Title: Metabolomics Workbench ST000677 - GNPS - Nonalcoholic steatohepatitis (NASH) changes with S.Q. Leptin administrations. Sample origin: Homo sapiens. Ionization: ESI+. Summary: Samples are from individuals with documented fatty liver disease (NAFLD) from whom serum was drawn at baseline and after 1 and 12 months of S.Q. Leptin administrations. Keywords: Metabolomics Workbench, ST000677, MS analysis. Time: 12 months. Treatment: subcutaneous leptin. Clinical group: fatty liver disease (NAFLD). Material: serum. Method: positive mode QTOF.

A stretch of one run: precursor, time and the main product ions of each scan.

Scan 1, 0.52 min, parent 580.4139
59.0521	8
89.0602	23
133.0850	31
145.1217	24
147.0996	14
159.1378	19
177.1097	12
189.1483	18
191.1256	19
203.1646	19
293.1950	9
301.1417	21
302.1413	18
305.2254	10
379.2633	9
500.3460	8
558.3848	10
571.8976	116
572.3876	8
572.4068	10
578.5568	10
580.4135	1000

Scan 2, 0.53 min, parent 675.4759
133.0854	21
159.1396	19
437.1921	459
657.1768	19
666.9596	34
675.4728	1000

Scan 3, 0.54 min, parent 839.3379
425.1344	387
453.1656	1000
839.3374	151

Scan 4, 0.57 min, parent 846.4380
119.0857	128
135.0803	47
281.1380	117
415.2099	1000
432.2366	546
846.4392	211

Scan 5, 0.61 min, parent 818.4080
119.0853	93
281.1375	66
387.1798	287
404.2058	185
415.2104	1000
432.2370	562
818.4095	335

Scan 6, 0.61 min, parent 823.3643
409.1615	254
437.1925	1000
823.3638	345

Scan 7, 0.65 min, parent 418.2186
119.0854	296
120.0888	341
121.0919	86
122.0944	19
135.0770	30
136.0845	37
267.1193	15
383.2065	15
401.2324	18
418.2198	1000

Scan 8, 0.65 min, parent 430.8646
107.0862	42
119.0859	90
120.0862	60
133.0638	947
135.0792	48
151.0737	105
177.1234	44
223.1611	56
279.1212	194
280.1292	80
297.1327	1000
367.3035	128
377.2922	115
395.2982	403
413.1931	66
413.3010	322
414.2024	94
415.2131	207

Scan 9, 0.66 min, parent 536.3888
59.0514	20
89.0617	35
101.0960	17
103.0743	16
133.0858	27
145.1200	28
147.0979	27
159.1358	44
177.1091	15
189.1426	15
191.1260	22
203.1606	32
247.1908	16
249.1688	16
281.0540	12
395.1015	13
454.1725	94
519.1368	19
519.2056	15
527.8733	203
528.3753	55
536.3860	1000

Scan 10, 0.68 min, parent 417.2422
119.0852	1000
120.0886	669
121.0921	177
135.0788	105
136.0836	67

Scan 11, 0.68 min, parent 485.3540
59.0521	47
71.0616	108
89.0606	41
103.0743	30
115.1107	22
133.0851	47
145.1205	58
147.1053	28
159.1345	37
177.1107	32
189.1501	34
191.1268	36
203.1663	25
285.7174	23
432.3560	25
450.3558	30
467.3636	28
468.3542	25
476.8401	350
477.3385	51
483.8057	22
485.3498	1000

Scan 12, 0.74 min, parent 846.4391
119.0857	130
135.0806	50
281.1380	129
397.2004	40
415.2093	1000
432.2357	524
846.4366	172

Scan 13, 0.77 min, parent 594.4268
59.0518	13
89.0610	24
101.0970	11
103.0742	10
133.0865	17
145.1219	22
147.0999	17
159.1394	24
175.1252	9
189.1481	10
191.1261	26
203.1682	24
205.1445	10
217.1786	17
412.2981	8
415.2006	14
482.3666	10
538.2616	13
577.1391	12
585.9174	117
586.4138	20
594.4299	1000

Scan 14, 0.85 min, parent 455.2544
59.0629	224
119.0849	33
120.0895	11
304.1628	10
402.3111	9
420.3180	30
437.3350	10
438.2354	56
438.3109	10
453.7278	18
455.2520	1000

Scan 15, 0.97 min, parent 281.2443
105.0714	62
133.0654	485
135.0797	72
149.0225	497
150.0270	602
151.0276	1000
206.0890	74
207.0898	156
263.2346	51

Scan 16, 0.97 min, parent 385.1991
133.0646	1000
251.1257	501
367.3378	52
385.1993	162

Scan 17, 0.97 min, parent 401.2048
59.0622	615
88.1141	244
89.0823	27
89.1152	83
119.0831	36
133.0622	48
134.0674	25
187.1122	28
188.1186	36
233.1155	31
234.1225	57
341.0966	58
345.1399	30
348.2909	43
384.1949	43
384.3275	28
401.2072	1000

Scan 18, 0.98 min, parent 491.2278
59.0631	159
89.0606	11
119.0862	11
314.7312	12
335.2246	9
365.1302	24
370.2492	10
377.2581	34
403.3829	10
409.1646	20
413.3424	10
429.1758	21
431.2118	21
431.2294	17
432.2219	37
437.3313	21
455.2694	14
455.3327	25
455.3586	16
473.3616	102
473.3803	26
491.2294	1000

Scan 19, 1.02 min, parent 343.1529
105.0330	230
163.0747	1000
301.1402	40
302.1422	209
343.1507	209

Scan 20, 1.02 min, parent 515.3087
59.0629	116
100.1117	9
101.1091	10
119.0873	9
416.2180	6
457.2880	9
498.2529	6
498.3673	6
506.3783	9
513.6885	7
515.3119	1000

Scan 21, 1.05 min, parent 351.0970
119.0862	20
133.0636	27
157.0992	14
173.1368	12
183.1160	24
186.9670	6
188.0871	9
193.0603	6
201.1186	14
201.1358	13
249.1685	11
277.0677	7
277.0882	48
305.2919	12
315.2171	8
319.2260	145
333.2352	12
333.2777	8
351.0999	1000

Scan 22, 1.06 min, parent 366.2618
88.1137	1000
366.2640	372

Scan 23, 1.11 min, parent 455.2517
59.0632	411
159.1390	36
161.1160	16
189.1433	21
205.1385	19
263.1227	19
337.1978	22
414.2835	23
419.3366	37
437.3640	21
446.8333	163
455.2532	1000

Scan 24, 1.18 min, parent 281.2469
95.0873	41
149.0224	574
150.0261	796
151.0278	1000
203.0552	50
206.0861	67
207.0897	192
245.2228	41
263.2449	68
281.2480	130

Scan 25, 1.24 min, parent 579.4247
147.1008	24
159.1367	30
184.0718	26
203.1655	20
217.1768	23
301.1402	442
452.1628	30
520.3433	19
521.3405	110
570.9121	140
579.4238	1000

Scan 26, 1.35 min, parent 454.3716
89.0598	71
133.0847	119
141.0866	20
149.0220	107
177.1111	87
195.1240	25
223.1694	25
283.1731	428
287.1567	17
413.2569	23
413.2722	39
418.3548	37
418.3747	21
436.3428	48
436.3948	21
437.2705	21
437.3185	41
437.3495	255
454.3722	1000

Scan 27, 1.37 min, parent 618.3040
104.1080	30
162.9466	6
236.9854	8
282.0423	6
296.0523	9
319.1938	36
439.1821	6
443.1962	15
455.1927	30
499.2151	30
502.2641	71
558.2839	134
558.3505	7
559.1469	9
616.3672	7
618.3068	1000

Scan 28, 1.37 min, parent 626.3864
184.0746	45
503.1846	50
507.2422	41
550.3115	44
566.3398	57
568.3416	1000
591.4667	75
609.4619	78

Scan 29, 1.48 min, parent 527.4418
59.0630	203
219.1697	16
240.0911	12
301.1465	13
386.2744	23
455.1964	9
467.2608	19
467.2796	12
468.2789	48
492.3773	24
492.4149	10
497.7788	12
509.2819	19
509.3917	27
527.4417	1000

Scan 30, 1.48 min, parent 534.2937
162.9541	25
463.3571	10
475.2202	179
481.3727	12
489.2256	8
493.0985	8
499.3777	42
517.2351	13
517.3278	8
517.3853	54
534.2911	1000

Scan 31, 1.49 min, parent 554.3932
184.0724	339
496.3382	1000
519.4000	56
537.4131	50
554.3929	233

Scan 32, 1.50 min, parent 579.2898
301.1407	1000
519.3231	52
520.3423	46
521.3416	279
579.2900	260

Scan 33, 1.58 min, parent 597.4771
59.0629	71
104.1080	17
184.0730	49
319.2189	16
478.3197	16
496.3384	354
497.3327	29
497.3535	14
518.3327	23
535.2881	45
537.3059	19
537.3506	15
562.4107	15
579.4976	14
597.4750	1000

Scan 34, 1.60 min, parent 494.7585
59.0507	231
107.0876	138
149.1302	122
183.0400	180
184.0690	804
228.9847	101
228.9997	195
325.2188	60
375.1829	194
385.2887	196
434.3613	278
435.1633	348
436.1614	104
440.3458	210
458.3639	571
459.3384	1000
459.3959	71
476.3403	364
476.3659	327
477.2032	146
478.1949	73
478.3400	219

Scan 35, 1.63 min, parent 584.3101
104.1053	32
184.0731	72
297.1262	47
298.1241	78
421.2279	188
479.3298	32
496.3436	218
497.3426	750
518.3116	43
524.3295	105
525.2380	152
549.4219	35
549.4496	65
567.4625	63
584.3032	1000

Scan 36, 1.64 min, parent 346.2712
98.9840	132
119.0886	16
121.1071	33
143.0872	20
159.1105	17
174.9862	21
174.9950	51
176.9894	89
251.0061	40
251.1940	37
252.9945	37
253.0062	29
279.2287	17
286.1710	23
297.2771	23
311.2425	88
328.2577	18
329.0029	273
329.0770	82
329.2289	42
329.2635	48
346.2737	1000

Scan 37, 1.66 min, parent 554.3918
184.0731	120
478.3291	80
496.3387	1000
554.3923	137

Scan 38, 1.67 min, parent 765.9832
459.2451	214
518.3192	1000
765.9869	281

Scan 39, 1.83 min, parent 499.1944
184.0722	22
185.0779	30
186.0752	18
250.9843	17
373.9687	32
440.2535	17
457.1515	365
499.1971	1000

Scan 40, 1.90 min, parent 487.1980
157.0640	10
209.0775	10
219.0543	107
301.1340	9
353.1317	62
367.1385	5
398.3633	7
406.3654	24
416.3528	6
428.2792	11
434.3767	12
443.3190	7
443.3389	9
443.3519	15
469.3400	6
470.3836	8
470.4108	6
487.2007	1000

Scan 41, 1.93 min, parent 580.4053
184.0722	94
301.1410	139
302.1445	128
504.3477	59
522.3542	1000
580.4024	272

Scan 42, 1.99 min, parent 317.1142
81.0733	38
95.0867	62
119.0879	46
149.1357	69
165.1267	36
231.2475	96
233.1515	43
245.2260	66
246.2238	44
256.9638	210
257.2485	34
257.2642	206
263.2421	126
264.2498	34
268.2332	35
281.2488	186
282.2513	107
299.1405	37
299.1759	61
299.2589	85
300.2675	61
317.1161	1000

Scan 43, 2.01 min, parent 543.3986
59.0607	7
146.9837	7
281.2460	14
283.2544	10
325.2110	7
483.1992	43
483.2740	8
484.2301	8
484.2578	27
485.2665	11
487.1612	134
490.4398	8
507.4461	5
508.4306	19
525.4263	17
525.4579	25
541.6711	6
543.3959	1000

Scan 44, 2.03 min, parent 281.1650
149.0230	498
150.0265	720
151.0272	1000
205.0835	51
206.0894	88
207.0897	171
281.1635	255

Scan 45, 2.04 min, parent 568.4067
184.0729	102
492.3450	62
510.3553	1000
568.4083	149

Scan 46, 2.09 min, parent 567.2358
59.0627	126
319.1967	25
403.2799	19
405.3672	11
447.2717	18
466.1698	20
507.2831	75
507.3508	13
526.2177	9
526.2379	49
532.4488	17
550.4548	39
567.2357	1000

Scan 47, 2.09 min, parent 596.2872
88.1113	181
104.1095	25
133.0914	31
219.1746	21
420.3668	36
493.3501	16
534.2849	8
536.2817	33
560.4733	50
561.4249	25
561.4901	42
578.4938	131
579.4869	13
596.2867	1000

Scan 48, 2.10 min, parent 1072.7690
473.2650	49
532.3355	1000

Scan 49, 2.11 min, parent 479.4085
59.0626	1000
88.1142	74
119.0818	57
147.1112	127
266.9892	43
273.2254	174
426.3524	108
443.3383	553
443.3794	387
461.3905	282

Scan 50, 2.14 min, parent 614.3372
133.0864	61
336.2103	55
415.2502	112
451.2214	294
473.2606	294
532.3358	1000
554.2547	161
554.2985	42
554.3223	108
555.1610	137
561.4750	67
579.4790	150
579.5005	41
597.4557	72
597.4825	99

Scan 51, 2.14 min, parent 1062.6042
473.2632	82
532.3351	1000
1062.6018	503

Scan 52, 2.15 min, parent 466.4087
189.1660	64
207.1718	54
225.1843	52
239.1504	147
269.2293	46
279.2336	108
321.2817	50
333.2779	46
389.3371	116
395.3219	47
403.3437	122
403.3622	334
413.3427	564
421.3449	64
431.3484	782
449.3614	1000

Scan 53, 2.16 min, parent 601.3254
71.0615	130
301.1445	8
345.2082	52
519.3305	11
533.2805	15
541.2738	19
541.3559	11
557.1534	11
565.3773	22
566.3745	8
583.3593	27
583.3942	6
599.4161	6
601.3254	1000

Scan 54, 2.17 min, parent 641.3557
111.0913	475
301.1423	27
531.2715	49
581.1736	23
581.3287	39
583.2609	58
605.2265	41
641.3530	1000

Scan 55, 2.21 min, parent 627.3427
59.0633	27
97.0771	255
119.0792	14
139.1222	46
231.1694	20
301.1364	44
507.2816	44
542.1766	11
567.2946	14
567.3481	11
567.3871	19
567.4443	11
569.2170	13
569.2396	16
574.4606	16
591.4031	28
592.4684	31
592.5032	28
610.2334	39
610.2607	28
610.4622	65
627.3398	1000

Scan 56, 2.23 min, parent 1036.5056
397.2006	71
531.2714	1000
548.2996	496
1036.4940	863

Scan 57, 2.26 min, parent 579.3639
301.1400	1000
301.2106	412
561.4852	64
579.3566	207

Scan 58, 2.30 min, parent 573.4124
217.0510	9
261.0414	14
317.1756	11
453.1820	108
471.1546	16
471.1929	7
513.1442	14
513.2220	15
513.2386	6
513.2985	13
513.3196	17
513.3461	11
519.4298	6
532.1996	6
555.4451	51
571.6069	10
573.4189	1000

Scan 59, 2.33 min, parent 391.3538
59.0628	56
71.0876	45
149.0224	1000
167.0320	133
279.1581	87
391.3537	268

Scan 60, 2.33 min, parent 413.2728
59.0615	26
119.0816	12
133.0636	11
171.0057	12
295.1955	161
295.2213	8
296.2013	8
301.1339	44
353.1531	50
353.1865	11
353.2085	11
353.2437	28
353.2602	9
354.2157	9
354.2397	9
395.3631	24
413.2667	1000

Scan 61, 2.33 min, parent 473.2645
58.8886	8
59.0621	128
279.1127	8
295.1931	108
353.1512	71
353.2399	43
355.2105	26
377.1915	12
413.1907	10
413.2196	17
413.2452	12
413.2656	21
437.3721	8
438.3763	8
455.3897	11
473.2625	1000

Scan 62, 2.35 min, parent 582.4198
184.0725	152
524.3707	1000
582.4259	201

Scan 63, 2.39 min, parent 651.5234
59.0626	84
184.0730	218
185.0771	45
524.3762	13
569.2172	9
591.2880	16
591.3514	10
593.4749	19
615.1690	10
633.1590	10
634.3049	16
651.5250	1000
